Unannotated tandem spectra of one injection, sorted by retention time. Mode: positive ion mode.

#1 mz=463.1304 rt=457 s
103.9686; 73 | 115.1313; 84 | 156.1285; 89
168.0362; 83 | 382.1358; 87 | 408.8132; 100

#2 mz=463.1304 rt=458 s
156.0876; 13 | 164.9176; 13 | 167.1698; 11
196.8905; 13 | 219.1509; 14 | 223.0916; 16
283.0289; 12 | 297.2025; 16 | 333.3353; 12
345.2988; 14 | 363.3185; 13 | 374.9848; 11
395.3079; 30 | 403.2789; 15 | 405.2848; 18
417.5107; 15 | 422.1074; 50 | 428.3324; 11
444.4989; 66 | 445.3151; 100 | 446.2971; 82
455.0394; 20

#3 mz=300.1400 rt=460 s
101.0846; 6 | 105.9921; 7 | 114.1020; 4
123.0580; 6 | 124.0726; 14 | 139.0063; 10
148.1340; 17 | 151.1763; 5 | 167.8956; 13
169.9118; 12 | 174.1774; 4 | 187.0550; 14
193.0992; 9 | 198.1254; 5 | 200.1470; 15
224.8505; 15 | 240.0766; 22 | 264.0426; 24
273.1110; 8 | 282.2618; 65 | 283.1358; 100
284.2360; 19

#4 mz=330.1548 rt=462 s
121.1251; 4 | 145.1181; 10 | 165.1359; 5
186.0273; 38 | 187.0015; 4 | 207.1349; 100
254.2287; 10 | 255.2198; 4 | 256.1722; 5
258.0431; 13 | 267.1647; 7 | 268.1872; 57
269.3116; 19 | 270.1612; 11 | 270.9801; 9
272.1708; 12 | 284.2066; 5 | 302.8105; 7
311.1092; 10 | 312.2466; 24 | 313.1801; 18
320.9380; 5

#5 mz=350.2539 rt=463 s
115.0938; 13 | 117.0731; 3 | 133.1045; 9
135.0839; 5 | 143.0889; 14 | 171.1202; 100
218.1574; 8 | 350.2545; 11

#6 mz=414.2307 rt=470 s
97.0940; 10 | 228.1787; 13 | 255.2110; 19
282.1267; 14 | 301.0603; 83 | 326.2802; 17
327.0371; 48 | 329.0772; 11 | 345.0295; 24
354.1727; 26 | 355.1591; 13 | 356.1323; 17
357.0810; 38 | 373.7878; 10 | 379.2729; 20
387.8148; 12 | 395.2442; 85 | 396.2335; 86
397.1745; 93 | 398.2370; 16 | 405.4198; 16
414.2320; 100

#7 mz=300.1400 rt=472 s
147.0410; 7 | 165.9873; 4 | 168.0359; 13
170.0992; 12 | 195.1031; 4 | 206.1434; 15
210.0095; 7 | 212.1480; 12 | 213.0965; 11
223.1842; 5 | 232.2276; 13 | 239.9981; 33
240.9205; 8 | 253.2219; 3 | 253.9372; 21
258.2088; 5 | 265.1060; 4 | 270.9035; 4
272.2945; 16 | 282.2382; 72 | 283.1427; 100
284.0663; 18

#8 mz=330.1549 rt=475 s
124.0465; 7 | 145.1472; 12 | 186.0378; 46
187.0749; 10 | 196.9802; 5 | 206.9927; 100
253.0960; 5 | 254.2060; 5 | 255.1746; 7
256.2515; 7 | 258.0124; 8 | 268.1894; 62
269.1786; 24 | 270.1287; 8 | 271.0369; 5
272.1703; 13 | 289.2046; 5 | 295.0810; 5
302.7721; 7 | 311.2515; 10 | 312.1823; 17
313.1255; 34

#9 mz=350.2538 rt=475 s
115.0938; 13 | 117.0731; 3 | 133.1044; 9
135.0838; 4 | 143.0888; 14 | 171.1201; 100
218.1573; 8 | 350.2543; 10

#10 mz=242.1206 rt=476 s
58.0823; 3 | 88.0293; 5 | 109.0710; 7
122.9425; 4 | 135.9942; 4 | 145.1176; 3
154.1946; 5 | 166.1677; 5 | 168.8015; 6
171.9132; 19 | 181.1333; 4 | 182.1057; 65
182.9532; 7 | 184.0797; 9 | 185.0752; 8
199.2119; 3 | 200.9855; 13 | 213.0078; 8
224.1014; 100 | 225.1628; 41 | 229.2845; 3
237.0917; 5

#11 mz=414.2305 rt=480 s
195.0569; 30 | 245.2989; 13 | 277.8485; 15
280.0190; 13 | 301.2131; 60 | 313.2903; 12
326.3152; 14 | 327.1017; 89 | 345.0385; 28
345.8600; 15 | 354.2965; 22 | 357.2622; 76
365.4049; 13 | 372.7131; 23 | 374.0801; 18
378.1632; 32 | 379.1777; 26 | 387.9715; 13
395.4098; 100 | 396.2946; 98 | 397.2337; 76
399.1000; 18

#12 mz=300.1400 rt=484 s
97.9315; 3 | 126.8465; 8 | 140.1079; 2
165.0267; 9 | 167.9884; 12 | 184.9440; 4
203.0498; 6 | 204.9602; 3 | 207.0468; 23
208.2143; 3 | 223.0905; 3 | 226.0940; 4
229.2314; 2 | 240.1333; 24 | 241.0281; 2
242.2233; 6 | 258.2647; 56 | 265.0011; 5
272.3333; 30 | 276.9585; 5 | 282.2869; 51
283.2001; 100

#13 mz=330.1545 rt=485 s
137.0766; 4 | 145.0150; 20 | 183.0764; 5
186.0068; 40 | 187.1412; 8 | 195.8954; 6
196.8885; 5 | 207.0178; 100 | 240.0513; 5
255.2877; 4 | 258.0764; 6 | 268.2816; 50
269.2385; 14 | 269.9907; 7 | 271.1511; 6
272.0760; 13 | 274.2451; 4 | 289.0685; 5
302.7593; 11 | 311.1953; 8 | 312.0968; 13
313.0745; 24

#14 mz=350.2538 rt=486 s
115.0938; 13 | 117.0731; 3 | 133.1045; 9
135.0838; 5 | 143.0888; 14 | 144.1205; 2
171.1201; 100 | 218.1573; 8 | 350.2543; 10

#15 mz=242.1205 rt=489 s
98.0884; 8 | 121.0654; 7 | 122.9745; 4
144.9412; 7 | 149.1921; 10 | 154.1549; 15
165.2144; 9 | 168.0898; 9 | 169.0840; 5
182.0385; 82 | 185.9507; 4 | 188.0052; 6
196.0429; 14 | 198.1162; 15 | 200.0782; 18
200.9611; 32 | 205.2248; 7 | 206.1315; 11
214.2584; 19 | 223.0879; 22 | 224.1042; 100
225.0310; 44

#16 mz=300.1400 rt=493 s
98.0435; 6 | 106.1073; 15 | 125.0194; 4
151.0508; 4 | 163.1882; 11 | 168.0952; 7
181.1098; 11 | 188.1902; 4 | 206.1031; 8
214.9438; 16 | 223.2430; 13 | 240.0919; 25
241.7752; 9 | 244.1415; 10 | 246.1307; 5
254.2090; 8 | 265.1823; 6 | 272.2663; 6
277.0728; 5 | 282.1313; 81 | 283.2101; 100
283.8998; 20

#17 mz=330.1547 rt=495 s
145.1243; 12 | 165.1924; 5 | 180.9601; 3
183.0540; 3 | 186.0234; 46 | 186.9317; 6
187.8990; 4 | 207.0084; 100 | 213.2623; 3
253.2518; 4 | 255.1451; 8 | 258.0487; 5
268.2464; 31 | 269.2581; 11 | 270.2487; 6
272.1502; 6 | 295.2070; 5 | 302.9525; 8
311.2165; 16 | 312.2102; 16 | 313.1646; 22
320.9324; 6

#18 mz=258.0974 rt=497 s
83.0766; 4 | 123.1064; 8 | 129.0009; 7
138.0921; 4 | 138.9415; 7 | 159.1530; 6
168.0662; 8 | 181.1427; 4 | 184.0894; 4
186.1732; 3 | 188.2353; 4 | 190.0453; 12
197.0023; 16 | 198.9173; 49 | 200.0145; 9
217.0127; 15 | 223.1036; 5 | 226.2428; 8
231.0511; 4 | 240.1916; 71 | 241.1215; 100
242.2644; 8

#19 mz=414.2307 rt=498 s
281.1152; 10 | 282.1619; 10 | 301.1942; 42
325.1826; 8 | 326.9238; 100 | 329.1597; 7
345.0288; 28 | 353.3003; 10 | 355.3596; 10
356.3834; 8 | 357.2444; 14 | 372.4407; 13
378.0711; 11 | 379.2096; 7 | 387.9189; 9
390.9417; 8 | 395.3234; 69 | 396.3316; 38
397.2401; 54 | 399.0280; 10 | 405.8271; 8
414.2342; 65

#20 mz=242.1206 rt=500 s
81.0612; 13 | 86.1140; 5 | 98.0829; 12
142.0900; 4 | 144.8519; 3 | 155.1065; 5
159.0646; 8 | 164.9943; 4 | 169.0359; 6
179.1751; 3 | 182.0551; 76 | 182.9592; 24
200.2202; 12 | 200.8286; 18 | 205.1505; 12
214.1885; 10 | 215.2578; 3 | 221.9752; 4
223.1403; 28 | 224.1481; 100 | 225.0699; 60
227.0567; 3

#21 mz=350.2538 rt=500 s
115.0938; 14 | 117.0731; 3 | 133.1044; 9
135.0838; 5 | 143.0888; 14 | 171.1201; 100
218.1573; 8 | 326.8426; 2 | 350.2543; 10

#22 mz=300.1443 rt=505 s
99.0836; 3 | 103.0974; 16 | 106.0980; 4
128.0582; 23 | 138.1565; 8 | 153.0178; 4
164.9830; 2 | 188.0137; 4 | 202.2320; 4
213.2307; 8 | 218.2417; 4 | 226.2099; 8
236.2715; 7 | 239.2344; 2 | 240.0701; 28
254.2777; 11 | 259.8105; 4 | 265.2389; 18
266.2760; 3 | 282.2071; 65 | 283.1609; 100

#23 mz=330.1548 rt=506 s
145.1083; 11 | 181.1611; 5 | 186.0959; 51
187.0065; 6 | 188.1290; 5 | 207.1028; 100
213.0701; 6 | 230.1801; 7 | 238.0898; 4
254.0424; 9 | 255.1081; 5 | 258.1781; 7
267.2106; 4 | 268.2778; 53 | 269.2884; 11
270.1391; 7 | 272.1591; 13 | 295.1759; 9
302.0775; 6 | 302.8040; 7 | 312.2376; 19
313.2087; 21

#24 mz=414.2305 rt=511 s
183.1159; 9 | 205.1864; 7 | 255.1315; 9
285.0602; 9 | 297.2318; 9 | 301.1456; 53
326.9662; 100 | 344.8323; 40 | 351.3252; 9
353.0714; 7 | 355.2190; 9 | 356.1410; 7
357.1828; 51 | 368.2611; 10 | 372.7558; 16
373.6650; 8 | 379.1632; 18 | 395.3290; 48
396.2859; 31 | 397.1801; 50 | 398.9758; 17
405.8825; 8

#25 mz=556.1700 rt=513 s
324.3930; 4 | 336.1412; 4 | 355.0883; 2
371.1492; 55 | 372.0627; 30 | 373.1697; 100
373.9767; 4 | 383.1919; 3 | 432.1669; 4
440.4406; 2 | 447.2593; 3 | 453.2402; 2
471.2144; 3 | 505.1705; 3 | 514.7846; 6
521.2202; 22 | 537.3405; 11 | 538.5659; 58
539.5385; 27 | 546.7513; 5

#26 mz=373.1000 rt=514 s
149.0443; 4 | 266.9998; 9 | 268.0007; 6
268.9961; 34 | 270.9770; 2 | 283.0481; 8
285.0103; 20 | 286.0099; 13 | 287.0070; 88
301.0591; 6 | 341.0342; 3 | 357.0680; 100

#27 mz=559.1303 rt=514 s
113.0654; 9 | 197.0363; 8 | 266.0932; 7
374.0480; 42 | 403.0969; 15 | 430.9409; 11
447.1161; 12 | 474.0408; 8 | 480.8994; 9
483.2266; 12 | 488.5786; 9 | 498.2808; 16
518.5955; 11 | 522.4062; 12 | 523.0594; 15
524.1863; 12 | 527.8450; 9 | 536.6255; 17
540.0602; 10 | 541.2852; 90 | 542.3734; 26
550.2571; 100

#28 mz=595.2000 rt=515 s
195.0269; 16 | 254.9182; 16 | 340.0198; 13
364.1944; 17 | 371.1313; 16 | 373.0082; 49
445.1184; 20 | 447.0727; 39 | 449.3354; 25
487.3948; 18 | 510.1091; 72 | 527.7296; 68
531.0233; 21 | 535.5837; 14 | 539.0953; 15
553.5563; 18 | 555.0073; 13 | 561.5834; 16
576.7346; 17 | 577.6305; 15 | 579.1075; 100
580.0287; 16

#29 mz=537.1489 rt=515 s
179.1484; 18 | 181.0463; 48 | 267.9702; 52
269.8175; 42 | 281.1268; 19 | 282.0530; 44
301.1350; 28 | 351.2146; 33 | 401.1115; 34
416.3209; 19 | 417.1599; 15 | 429.4488; 21
465.2722; 20 | 474.2610; 17 | 477.1342; 16
501.4031; 15 | 503.3175; 34 | 504.3304; 41
518.3296; 36 | 519.3627; 71 | 520.1136; 100
528.5792; 64

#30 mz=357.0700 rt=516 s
266.9992; 7 | 267.9682; 4 | 267.9997; 6
268.9963; 23 | 270.9747; 2 | 285.0099; 15
286.0100; 16 | 287.0070; 50 | 316.8580; 10
326.8523; 3 | 341.0372; 3 | 357.0679; 100

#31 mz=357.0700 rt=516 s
267.0478; 24 | 268.0735; 13 | 269.0120; 100
270.0529; 7 | 271.1235; 8 | 284.9739; 7
286.0243; 12 | 287.0541; 54 | 288.1745; 5
289.8341; 2 | 299.1801; 2 | 341.2431; 14

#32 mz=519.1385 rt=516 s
147.0659; 18 | 149.0449; 65 | 167.0554; 12
172.9923; 4 | 221.0845; 16 | 223.0645; 8
248.0454; 4 | 258.3076; 4 | 281.0514; 100
299.0621; 75 | 307.9412; 4 | 326.9677; 16
341.0199; 14 | 344.9773; 23 | 359.0326; 8
378.4449; 4 | 415.0370; 27 | 425.1750; 3
441.8045; 4 | 516.1161; 4

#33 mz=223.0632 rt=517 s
207.0326; 90 | 209.0119; 20 | 223.0640; 100

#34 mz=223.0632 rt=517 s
206.9437; 100 | 208.9077; 18

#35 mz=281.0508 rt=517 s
97.0733; 12 | 104.8628; 16 | 111.1322; 17
123.0993; 17 | 125.0521; 11 | 149.9537; 14
151.0490; 8 | 165.1252; 7 | 167.1187; 9
178.9626; 48 | 191.8856; 11 | 197.1963; 27
206.1512; 56 | 207.0609; 49 | 210.9958; 10
222.9083; 35 | 235.0681; 7 | 245.2446; 30
253.2760; 16 | 262.2701; 11 | 263.1234; 100
281.0491; 37

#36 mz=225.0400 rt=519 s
90.0625; 4 | 154.8391; 5 | 177.9419; 4
207.0314; 6 | 209.0289; 100 | 211.0080; 25

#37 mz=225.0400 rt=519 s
193.0317; 3 | 207.1428; 4 | 208.9773; 100
209.9719; 4 | 210.9556; 16

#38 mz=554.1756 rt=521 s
223.1765; 4 | 355.1202; 4 | 371.0713; 100
445.0318; 2 | 519.0865; 20 | 535.9361; 4
536.9179; 12

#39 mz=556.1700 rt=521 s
224.0592; 4 | 225.0921; 3 | 285.0188; 5
355.0222; 5 | 357.0483; 9 | 371.1791; 39
372.2784; 38 | 373.1730; 100 | 374.3377; 8
420.1890; 3 | 519.9756; 16 | 521.1874; 28
533.0557; 2 | 538.5130; 35 | 539.3173; 15
540.0777; 4

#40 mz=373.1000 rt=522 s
149.0450; 4 | 211.2400; 2 | 266.9995; 8
267.9992; 5 | 268.9956; 39 | 270.9763; 4
281.0461; 3 | 283.0485; 6 | 285.0098; 18
286.0099; 14 | 287.0068; 83 | 287.2486; 3
301.0595; 6 | 315.2898; 2 | 341.0376; 3
357.0676; 100

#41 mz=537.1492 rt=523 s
151.0722; 21 | 225.2333; 22 | 281.0258; 14
282.0013; 9 | 285.1657; 7 | 299.1801; 20
348.2364; 9 | 369.1379; 29 | 404.0871; 19
407.1441; 20 | 435.3477; 9 | 437.2698; 11
447.2616; 14 | 450.2562; 12 | 469.3251; 22
476.3495; 19 | 500.8592; 14 | 504.1029; 30
519.4032; 54 | 520.1685; 100 | 528.4124; 27
529.0565; 12

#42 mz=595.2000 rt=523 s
343.9129; 18 | 344.9850; 7 | 351.2787; 28
357.0221; 8 | 373.0753; 21 | 429.1317; 15
447.0912; 13 | 460.2878; 19 | 487.1280; 8
503.8537; 24 | 505.7867; 100 | 523.2094; 10
530.0042; 12 | 531.0077; 13 | 535.5473; 35
549.3547; 18 | 556.8701; 15 | 559.2791; 15
564.0443; 24 | 576.6909; 10 | 578.8155; 69
580.1062; 18

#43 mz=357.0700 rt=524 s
266.9997; 6 | 267.9688; 1 | 268.0001; 6
268.9962; 25 | 270.9754; 2 | 285.0101; 15
286.0098; 16 | 287.0070; 52 | 316.8581; 6
326.8552; 2 | 341.0386; 3 | 357.0678; 100

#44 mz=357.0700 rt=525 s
266.8508; 16 | 267.8802; 18 | 268.9210; 100
270.0277; 3 | 270.8625; 5 | 284.9510; 9
286.9178; 45 | 341.0761; 3

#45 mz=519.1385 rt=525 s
91.8920; 4 | 110.0699; 4 | 147.0664; 10
149.0448; 57 | 149.8589; 4 | 167.0559; 10
180.9317; 4 | 221.0834; 10 | 250.9610; 6
281.0511; 100 | 299.0620; 58 | 326.9662; 18
341.0168; 17 | 344.9761; 33 | 357.0227; 4
396.8631; 4 | 397.1939; 4 | 415.0345; 20

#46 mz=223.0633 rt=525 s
178.9644; 2 | 196.9750; 3 | 207.0326; 91
209.0120; 19 | 214.9860; 3 | 223.0641; 100

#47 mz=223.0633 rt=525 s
206.9552; 100 | 208.9959; 20

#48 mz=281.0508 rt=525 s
95.0238; 21 | 105.1087; 37 | 121.0958; 38
124.1543; 15 | 127.0505; 28 | 151.0538; 25
151.8098; 23 | 179.1211; 56 | 189.1257; 91
193.0050; 37 | 206.1681; 28 | 207.1376; 100
221.2598; 28 | 223.2029; 20 | 227.1698; 44
245.2325; 51 | 249.2532; 9 | 262.3098; 28
264.2988; 52 | 265.0495; 10 | 267.1326; 86
268.9917; 8

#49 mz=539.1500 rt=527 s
269.9151; 14 | 293.3192; 31 | 299.1185; 10
339.3450; 9 | 353.1642; 13 | 363.2704; 11
365.2632; 13 | 385.1015; 11 | 391.2487; 9
402.4197; 15 | 441.5367; 8 | 453.8167; 15
475.0914; 18 | 481.1106; 20 | 495.3543; 12
503.4646; 12 | 504.5563; 29 | 506.1187; 45
520.5660; 34 | 521.3715; 22 | 522.3127; 100
530.2877; 13

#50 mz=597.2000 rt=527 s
221.0995; 9 | 243.1705; 19 | 274.1044; 18
309.2826; 9 | 322.8905; 7 | 327.1092; 15
364.0303; 7 | 371.3368; 12 | 372.1398; 9
375.0600; 24 | 449.1724; 11 | 477.4373; 14
504.6817; 100 | 521.6908; 7 | 532.6964; 19
536.0636; 61 | 556.9879; 10 | 561.2415; 25
578.7503; 7 | 579.5886; 24 | 581.0842; 9
588.6860; 9

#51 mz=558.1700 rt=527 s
165.0754; 10 | 181.2017; 25 | 191.0334; 13
319.3109; 15 | 354.3192; 11 | 356.9427; 7
363.8366; 10 | 371.1761; 5 | 372.9610; 38
375.1608; 35 | 379.2061; 5 | 398.7750; 5
415.2992; 17 | 425.1554; 6 | 496.6952; 10
498.3023; 7 | 517.6039; 8 | 522.1780; 21
539.4110; 10 | 540.1581; 10 | 541.0966; 10
549.2252; 100

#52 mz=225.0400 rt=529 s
94.1191; 7 | 149.9114; 7 | 156.1553; 8
209.0291; 100 | 211.0072; 20 | 216.1647; 9

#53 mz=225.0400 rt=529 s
110.9311; 2 | 112.0099; 3 | 124.0917; 2
165.1453; 11 | 167.1230; 3 | 184.0111; 3
197.0836; 11 | 202.1026; 4 | 207.1028; 14
208.8806; 100 | 209.7609; 3 | 210.9124; 16

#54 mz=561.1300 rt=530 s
163.8996; 1 | 292.9069; 1 | 561.1305; 100

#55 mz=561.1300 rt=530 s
230.0814; 32 | 303.1260; 39 | 357.1768; 24
363.1499; 20 | 385.3508; 18 | 443.2838; 28
456.3634; 66 | 461.1011; 75 | 462.3601; 19
467.3589; 24 | 503.2325; 54 | 516.4703; 30
519.8620; 27 | 520.9304; 39 | 524.6406; 27
525.5366; 32 | 526.3298; 40 | 534.1328; 55
542.5488; 51 | 543.4369; 97 | 544.2101; 31
551.7455; 100

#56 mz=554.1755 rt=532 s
195.1341; 4 | 251.1041; 4 | 341.1286; 3
355.0714; 3 | 371.0167; 100 | 372.3081; 3
419.1039; 5 | 422.2358; 5 | 453.8087; 4
466.0364; 3 | 494.0385; 2 | 496.6623; 3
510.1170; 2 | 519.2003; 13 | 530.9966; 3
535.6491; 3 | 536.6052; 22 | 537.3420; 13

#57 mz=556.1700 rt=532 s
123.9310; 11 | 209.2444; 5 | 253.0696; 11
256.0182; 5 | 277.1481; 8 | 315.3274; 7
351.4325; 6 | 353.2960; 7 | 371.2012; 77
372.9817; 100 | 441.0442; 5 | 467.2835; 8
468.1675; 12 | 490.9315; 8 | 496.4044; 5
503.0492; 7 | 521.1668; 11 | 529.7250; 19
537.5246; 29 | 538.9183; 17 | 539.5862; 36
548.0010; 7

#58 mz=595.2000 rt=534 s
269.2480; 16 | 307.2976; 13 | 310.2198; 32
311.2556; 14 | 357.4051; 18 | 405.2814; 24
441.9644; 41 | 510.0420; 16 | 517.2348; 15
518.6315; 16 | 527.3820; 20 | 528.4869; 65
535.2720; 20 | 537.2094; 20 | 547.0765; 18
549.5031; 25 | 559.4731; 13 | 568.0869; 18
576.6639; 70 | 577.4663; 100 | 578.3228; 14
586.4677; 32

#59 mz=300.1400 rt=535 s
105.9452; 22 | 109.0847; 9 | 115.9136; 15
121.9947; 7 | 153.0809; 17 | 167.9224; 37
173.1031; 19 | 176.0284; 27 | 179.0063; 7
180.9872; 14 | 198.0468; 8 | 207.1465; 11
211.2036; 15 | 214.1518; 4 | 240.0285; 9
242.0792; 22 | 254.1658; 37 | 265.2935; 28
272.2120; 19 | 277.0184; 10 | 282.3212; 100
283.3122; 80

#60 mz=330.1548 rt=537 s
136.9650; 4 | 145.1390; 15 | 156.9093; 4
183.0743; 5 | 185.9882; 38 | 187.1231; 7
207.0569; 100 | 253.9898; 4 | 255.0654; 6
256.2133; 4 | 258.1067; 13 | 267.0485; 4
268.2772; 44 | 269.1714; 21 | 270.1496; 8
272.0394; 13 | 288.8808; 3 | 302.7822; 11
311.2335; 17 | 312.1817; 18 | 313.1860; 13
320.8689; 8

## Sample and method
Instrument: LTQ Velos ETD
Sample: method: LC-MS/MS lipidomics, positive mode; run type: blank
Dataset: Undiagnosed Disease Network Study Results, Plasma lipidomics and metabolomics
